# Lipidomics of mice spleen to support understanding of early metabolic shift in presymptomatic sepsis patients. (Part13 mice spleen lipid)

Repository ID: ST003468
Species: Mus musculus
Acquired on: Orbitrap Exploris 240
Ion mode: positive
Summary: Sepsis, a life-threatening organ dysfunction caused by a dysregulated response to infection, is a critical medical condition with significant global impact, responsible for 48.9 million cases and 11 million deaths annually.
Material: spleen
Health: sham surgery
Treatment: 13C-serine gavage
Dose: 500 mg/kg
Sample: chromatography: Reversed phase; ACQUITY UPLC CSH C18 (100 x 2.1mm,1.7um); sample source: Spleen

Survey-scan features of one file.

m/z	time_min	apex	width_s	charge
703.576	7.57	4.9e5	9	-
689.217	7.57	3.5e5	8	-
682.562	7.57	3.5e5	7	-
802.549	7.57	2.5e5	3	-
859.232	7.57	1.8e5	7	-
720.552	7.60	7.7e5	8	1
831.658	7.60	5.0e5	10	-
915.540	7.60	3.5e5	10	-
778.547	7.60	3.1e5	8	-
203.086	7.61	1.1e6	9	-
759.500	7.61	1.0e6	9	-
398.762	7.61	6.2e5	10	2
865.529	7.61	5.1e5	8	1
702.495	7.61	3.3e5	5	1
512.416	7.61	3.0e5	9	-
222.113	7.61	2.9e5	50	-
227.449	7.61	2.6e5	9	-
600.467	7.61	2.5e5	7	-
463.741	7.61	2.3e5	9	-
789.543	7.61	2.3e5	8	-
283.175	7.61	2.3e5	39	-
686.182	7.61	2.0e5	8	-
879.523	7.62	3.2e5	7	-
878.520	7.62	2.5e5	7	-
368.425	7.62	2.2e5	22	-
827.545	7.62	2.1e5	8	-
842.522	7.63	1.2e6	8	1
778.047	7.63	7.3e5	6	-
769.558	7.63	7.3e5	7	2
910.511	7.63	5.2e5	8	-
816.622	7.63	4.3e5	10	-
1156.827	7.63	4.2e5	5	-
758.222	7.63	3.3e5	10	-
860.542	7.63	3.3e5	6	-
811.540	7.63	3.2e5	7	-
801.158	7.63	3.2e5	12	-
916.537	7.63	2.1e5	7	-
452.395	7.63	2.0e5	11	-
670.156	7.64	1.9e6	8	1
848.544	7.64	8.3e5	9	1
817.622	7.64	5.7e5	8	-
914.529	7.64	5.3e5	9	-
942.527	7.64	4.9e5	8	-
917.544	7.64	4.7e5	9	1
785.187	7.64	3.2e5	6	-
803.248	7.64	3.1e5	8	-
1182.332	7.64	2.9e5	5	2
1157.326	7.64	2.8e5	5	-
432.280	7.64	2.2e5	22	-
520.333	7.64	1.6e5	16	-
780.587	7.65	5.9e5	5	-
781.055	7.65	5.7e5	6	-
832.494	7.65	2.5e5	12	-
331.248	7.65	1.8e5	4	-
777.541	7.66	5.9e5	8	-
832.295	7.66	5.6e5	7	1
790.248	7.66	3.1e5	5	-
673.154	7.66	3.0e5	10	-
791.248	7.66	2.6e5	6	-
759.223	7.66	2.3e5	6	-
797.161	7.67	1.7e6	7	1
781.187	7.67	1.6e6	7	1
750.543	7.67	2.9e5	6	-
691.511	7.67	2.9e5	8	-
703.215	7.67	2.0e5	3	-
236.168	7.67	1.9e5	20	-
687.183	7.67	1.8e5	3	-
227.452	7.67	1.7e5	4	-
807.261	7.68	1.8e6	8	1
784.186	7.68	5.2e5	8	-
792.244	7.68	3.0e5	5	-
747.259	7.68	1.8e5	5	-
802.246	7.69	3.3e5	8	-
690.507	7.70	6.4e5	9	-
415.212	7.76	5.2e5	4	-
724.529	7.76	2.1e5	9	-
710.511	7.79	1.8e5	9	-
955.757	7.80	3.1e5	8	1
732.262	7.80	1.7e5	7	-
728.266	7.81	1.8e6	8	1
742.283	7.81	4.0e5	7	-
810.525	7.81	3.1e5	9	-
438.379	7.81	2.1e5	21	-
714.250	7.81	1.7e5	9	-
715.251	7.81	1.7e5	6	-
687.219	7.83	5.5e5	11	1
743.283	7.83	3.2e5	7	-
717.590	7.84	5.6e5	7	1
593.158	7.84	3.5e5	7	1
826.490	7.84	2.3e5	9	-
950.802	7.84	2.3e5	7	1
721.164	7.84	2.0e5	7	-
852.229	7.85	1.2e6	8	1
909.295	7.85	5.4e5	7	-
856.584	7.85	4.9e5	7	1
912.198	7.85	3.9e5	8	-
896.275	7.85	2.3e5	9	1
372.102	7.85	2.1e5	11	-
566.457	7.85	1.8e5	8	1
801.584	7.85	1.8e5	10	-
880.261	7.86	1.0e6	7	1
730.265	7.86	1.0e6	7	1
820.585	7.86	5.0e5	8	1
942.228	7.86	3.1e5	6	1
868.538	7.86	3.0e5	11	1
940.228	7.86	2.8e5	7	-
941.229	7.86	2.7e5	6	-
968.258	7.86	2.6e5	7	1
978.830	7.86	2.0e5	6	-
762.504	7.87	9.7e5	9	-
822.541	7.87	6.3e5	6	1
908.293	7.87	5.6e5	8	-
857.186	7.87	1.7e5	9	1
873.161	7.87	1.7e5	8	1
816.552	7.88	6.2e5	7	1
910.292	7.88	3.9e5	9	1
913.197	7.88	3.7e5	8	1
894.276	7.88	3.3e5	7	1
778.473	7.88	2.4e5	9	1
411.769	7.88	2.1e5	9	-
824.473	7.88	1.9e5	9	1
872.556	7.88	1.7e5	6	-
813.610	7.89	2.5e5	7	1
640.587	7.89	2.2e5	11	1
846.456	7.89	1.8e5	9	-
763.508	7.90	4.7e5	9	-
861.620	7.96	2.8e5	4	-
228.105	7.96	2.0e5	20	-
842.630	7.96	1.9e5	8	-
722.560	7.97	7.6e5	11	-
484.384	7.97	2.3e5	9	-
288.922	7.97	2.1e5	18	-
760.462	7.97	2.0e5	4	-
556.442	7.97	2.0e5	18	-
804.488	7.97	1.8e5	20	-
572.437	7.97	1.6e5	19	-
794.598	7.98	1.1e6	10	1
760.201	7.98	6.4e5	11	-
304.300	7.98	3.3e5	20	-
528.411	8.00	2.5e5	5	-
203.081	8.01	9.0e5	8	-
860.616	8.01	5.8e5	11	-
1222.198	8.01	4.7e5	4	-
299.062	8.02	1.5e6	9	-
892.231	8.02	1.4e6	7	1
445.120	8.02	5.5e5	10	-
909.247	8.03	7.1e5	5	-
225.043	8.03	6.7e5	8	-
761.202	8.03	5.1e5	12	-
1221.202	8.03	3.7e5	9	-
951.281	8.04	1.7e6	10	-
854.249	8.04	1.6e6	4	1
938.287	8.04	1.5e6	9	1
285.010	8.04	1.0e6	7	-
429.089	8.04	9.0e5	7	1
231.314	8.04	4.6e5	7	-
1164.135	8.04	3.7e5	6	-
942.281	8.04	3.5e5	7	-
1025.339	8.04	3.4e5	9	-
227.022	8.04	3.3e5	8	-
242.121	8.04	2.7e5	13	-
965.297	8.05	1.9e6	11	-
203.086	8.05	1.4e6	7	-
879.283	8.05	8.6e5	8	1
818.211	8.05	8.5e5	6	-
926.426	8.05	7.8e5	8	-
231.071	8.05	7.5e5	9	-
371.101	8.05	7.2e5	11	-
950.283	8.05	6.1e5	5	-
231.570	8.05	6.0e5	8	-
762.200	8.05	4.1e5	10	-
231.064	8.05	4.0e5	8	-
341.018	8.05	3.1e5	5	-
653.125	8.07	1.1e6	7	1
308.026	8.07	8.2e5	6	-
747.171	8.07	7.1e5	7	-
231.321	8.07	4.7e5	9	-
389.397	8.07	3.8e5	71	-
231.820	8.07	3.4e5	7	-
925.367	8.08	1.5e6	10	-
268.978	8.08	1.2e6	9	-
834.225	8.08	8.2e5	9	-
906.314	8.08	7.6e5	6	1
835.225	8.08	7.1e5	9	1
971.315	8.08	6.5e5	8	-
300.061	8.08	4.3e5	7	-
976.279	8.08	4.0e5	7	-
231.564	8.08	3.8e5	9	-
975.282	8.08	3.7e5	8	-
223.064	8.08	3.5e5	11	-
833.225	8.09	9.0e5	7	-
788.517	8.09	6.8e5	7	-
357.067	8.09	4.8e5	10	-
892.294	8.09	4.6e5	8	-
804.489	8.09	4.0e5	10	-
878.282	8.10	9.4e5	9	-
906.607	8.10	6.1e5	7	1
1024.340	8.10	5.6e5	8	-
283.175	8.10	2.9e5	8	-
941.285	8.11	4.5e5	2	-
556.442	8.11	2.8e5	6	-
796.584	8.13	8.4e5	9	1
757.625	8.13	2.6e5	7	-
476.306	8.13	1.7e5	59	-
777.602	8.14	2.7e5	7	-
258.098	8.14	1.8e5	57	-
580.494	8.14	1.7e5	7	-
791.571	8.15	4.9e5	8	-
239.149	8.15	2.1e5	11	-
866.246	8.16	4.2e5	7	1
432.280	8.16	2.5e5	63	-
818.193	8.17	1.6e6	7	1
692.559	8.17	1.5e6	10	1
775.595	8.19	2.0e6	9	1
745.152	8.19	4.3e5	5	-
840.587	8.19	2.9e5	10	-
747.152	8.19	2.7e5	6	1
396.284	8.19	2.0e5	5	-
836.218	8.19	1.9e5	10	-
790.536	8.19	1.6e5	10	-
817.192	8.20	1.7e6	8	-
878.243	8.20	3.0e5	7	-
893.256	8.20	3.0e5	6	-
879.241	8.20	2.8e5	7	-
719.533	8.20	2.3e5	8	-
833.586	8.20	1.7e5	5	-
738.505	8.21	4.9e5	7	-
228.105	8.21	2.1e5	61	-
820.613	8.22	1.4e6	10	-
792.552	8.22	8.4e5	9	-
841.590	8.23	1.9e5	10	-
452.395	8.23	1.7e5	46	-
1166.135	8.24	5.3e5	8	1
1164.138	8.24	4.7e5	8	1
647.459	8.24	1.7e5	5	1
807.570	8.25	4.7e5	9	-
793.554	8.25	4.0e5	9	1
788.556	8.25	3.7e5	9	1
1220.200	8.25	3.3e5	7	1
832.582	8.25	3.3e5	9	-
797.161	8.25	1.8e5	10	1
1193.168	8.25	1.7e5	7	-
822.619	8.26	2.0e5	9	-
702.213	8.26	1.9e5	3	-
741.195	8.27	9.6e5	8	1
818.278	8.27	5.6e5	9	-
820.279	8.27	3.0e5	10	-
786.476	8.28	5.4e5	8	1
371.240	8.28	3.8e5	13	1
1104.171	8.28	3.4e5	9	1
781.188	8.28	2.1e5	9	1
1194.165	8.28	1.7e5	7	-
832.477	8.28	1.6e5	9	1
804.264	8.29	1.3e6	7	1
821.616	8.29	4.8e5	14	-
822.454	8.29	1.6e5	11	-
770.510	8.31	1.3e6	9	1
819.280	8.31	3.6e5	10	-
854.462	8.31	3.4e5	9	1
792.494	8.31	3.1e5	10	1
911.219	8.32	5.7e5	8	1
966.293	8.33	2.3e5	8	-
832.295	8.33	2.1e5	8	1
506.493	8.33	1.6e5	9	1
910.219	8.34	6.0e5	8	-
969.258	8.34	2.3e5	10	-
524.504	8.35	2.3e5	8	-
700.235	8.37	1.1e6	8	1
860.617	8.37	4.6e5	11	1
970.257	8.37	2.0e5	9	1
968.265	8.38	2.1e5	9	-
940.229	8.38	1.7e5	10	1
836.197	8.44	2.0e5	11	1
792.553	8.45	7.5e5	9	1
778.538	8.45	3.3e5	8	1
814.560	8.46	1.6e6	10	1
638.270	8.46	1.0e6	8	1
796.585	8.47	2.1e6	10	1
838.560	8.47	4.6e5	10	1
764.521	8.47	2.2e5	9	-
796.527	8.52	3.0e5	14	-
844.622	8.56	1.8e5	11	1
596.169	8.57	1.8e6	8	1
822.601	8.58	3.6e5	12	1
779.615	8.62	4.2e5	8	1
724.528	8.63	2.5e5	8	-
390.311	8.64	1.6e5	8	2
790.572	8.66	5.7e5	10	1
742.575	8.67	4.1e5	10	1
976.084	8.67	1.7e5	7	1
954.153	8.68	1.6e6	9	1
1010.216	8.68	6.9e5	9	1
750.543	8.69	1.7e6	10	1
982.185	8.69	7.8e5	9	1
996.201	8.69	3.5e5	9	1
282.905	8.69	3.0e5	58	-
911.219	8.71	3.5e5	12	1
875.182	8.71	2.7e5	7	1
700.235	8.72	8.7e5	15	1
910.218	8.72	3.7e5	13	-
852.229	8.72	2.9e5	10	1
1075.288	8.72	1.9e5	8	1
350.892	8.72	1.8e5	49	-
1074.288	8.72	1.7e5	9	-
975.082	8.72	1.6e5	8	-
880.262	8.74	2.1e5	11	1
938.247	8.74	1.8e5	9	1
735.573	8.81	1.1e6	10	1
711.566	8.81	5.2e5	10	1
761.201	8.81	1.6e5	10	-
772.585	8.82	1.8e6	11	1
932.623	8.83	3.4e5	9	1
766.537	8.84	6.3e5	13	1
760.199	8.84	2.3e5	8	-
878.559	8.86	2.1e5	10	1
674.511	8.86	1.6e5	12	1
742.538	8.87	9.2e5	11	1
816.588	8.89	1.3e6	14	-
800.559	8.90	3.6e5	9	1
794.529	8.90	1.8e5	11	-
778.567	8.92	1.6e5	11	1
776.559	8.93	9.9e5	11	-
1132.201	8.93	7.0e5	5	1
817.591	8.94	6.8e5	13	-
797.616	8.95	1.3e6	15	-
886.632	8.95	1.1e6	10	1
1105.171	8.96	2.0e6	10	1
1104.170	8.96	1.8e6	12	-
1160.232	8.96	7.9e5	10	1
768.493	8.96	4.5e5	11	1
371.240	8.96	4.4e5	39	1
744.553	8.96	1.9e5	10	-
424.363	8.96	1.8e5	59	-
1448.048	8.97	5.5e5	8	1
798.603	8.97	4.4e5	20	-
1146.216	8.97	2.3e5	9	1
762.476	8.98	7.7e5	9	1
830.462	8.98	4.5e5	9	1
848.558	8.98	2.1e5	9	1
350.254	8.98	1.8e5	22	-
898.449	8.98	1.7e5	9	-
832.584	8.99	9.9e5	10	1
808.480	8.99	2.6e5	10	-
892.432	9.00	1.8e5	9	-
236.168	9.01	2.2e5	14	-
983.313	9.03	6.2e5	7	-
982.312	9.03	6.0e5	8	-
1102.264	9.03	2.5e5	7	-
1100.266	9.03	2.4e5	8	-
929.247	9.04	7.0e5	10	-
754.592	9.04	3.0e5	6	-
536.202	9.04	2.1e5	7	-
970.295	9.04	2.0e5	6	1
958.278	9.04	1.8e5	5	-
891.212	9.05	1.2e6	9	-
926.251	9.06	1.8e6	8	1
1046.204	9.06	1.1e6	14	-
714.250	9.06	8.4e5	9	1
984.311	9.06	4.9e5	8	1
910.222	9.06	4.3e5	10	1
801.161	9.06	3.4e5	3	-
872.555	9.06	2.8e5	8	1
908.239	9.06	1.8e5	5	-
892.214	9.07	1.1e6	8	1
766.573	9.07	7.6e5	11	-
753.585	9.07	6.0e5	8	-
1048.203	9.07	4.4e5	14	1
930.249	9.07	3.9e5	8	-
909.227	9.07	2.8e5	5	-
968.294	9.07	2.7e5	5	-
1044.203	9.08	1.2e6	14	-
856.583	9.08	1.1e6	9	1
954.282	9.08	6.6e5	9	-
222.112	9.08	2.5e5	58	-
238.099	9.08	2.0e5	7	-
1458.089	9.09	5.8e5	9	1
1047.201	9.10	6.5e5	14	-
792.553	9.10	5.5e5	9	-
957.278	9.10	3.3e5	8	-
823.634	9.10	2.9e5	6	-
893.541	9.11	5.5e5	10	-
787.539	9.11	4.9e5	7	-
834.499	9.11	3.6e5	11	-
806.568	9.11	2.8e5	6	-
304.300	9.11	2.6e5	5	-
616.463	9.11	2.4e5	5	-
1045.202	9.12	1.3e6	14	-
755.542	9.12	7.8e5	7	-
807.661	9.12	7.4e5	9	1
762.030	9.12	5.8e5	6	-
841.527	9.12	5.5e5	12	-
792.624	9.12	3.6e5	12	-
891.537	9.12	2.7e5	12	-
297.083	9.12	2.7e5	9	-
860.615	9.13	1.5e6	9	1
1484.104	9.13	1.3e6	7	1
769.555	9.13	6.6e5	11	-
1479.621	9.13	6.4e5	7	-
819.525	9.13	6.3e5	11	1
892.536	9.13	4.2e5	12	-
